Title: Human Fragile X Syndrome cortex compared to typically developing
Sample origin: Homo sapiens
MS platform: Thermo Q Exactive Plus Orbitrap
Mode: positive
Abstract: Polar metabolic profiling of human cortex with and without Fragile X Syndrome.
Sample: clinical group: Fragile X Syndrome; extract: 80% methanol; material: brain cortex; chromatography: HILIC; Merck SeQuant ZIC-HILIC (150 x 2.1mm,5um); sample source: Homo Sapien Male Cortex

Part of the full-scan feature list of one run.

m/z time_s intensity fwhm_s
160.060 377 3.1e5 20
185.165 377 2.9e5 30
276.127 377 1.3e5 43
151.096 377 1.2e5 65
237.087 377 6.7e4 22
316.284 377 6.7e4 35
168.069 377 6.4e4 10
164.128 377 6.2e4 12
144.102 377 5.7e4 29
105.070 377 5.6e4 10
243.185 379 2.7e5 6
167.154 379 2.4e5 29
168.066 379 2.0e5 39
314.171 379 1.7e5 36
165.139 379 1.1e5 10
213.123 379 9.3e4 52
428.275 379 8.9e4 38
113.000 379 8.6e4 19
223.119 379 8.1e4 23
240.142 379 7.8e4 26
127.123 379 6.4e4 17
298.151 379 5.6e4 23
112.087 379 5.6e4 9
174.076 379 5.5e4 17
313.079 379 5.4e4 13
148.097 380 2.9e5 29
97.076 380 2.8e5 92
170.970 380 2.7e5 19
212.212 380 2.1e5 124
131.118 380 1.1e5 46
477.162 380 7.2e4 19
315.166 380 6.2e4 19
365.207 380 4.9e4 13
108.045 380 4.9e4 10
146.980 382 5.5e5 6
191.103 382 4.4e5 30
100.022 382 2.7e5 42
111.056 382 1.6e5 26
128.954 382 9.0e4 25
110.060 382 7.9e4 43
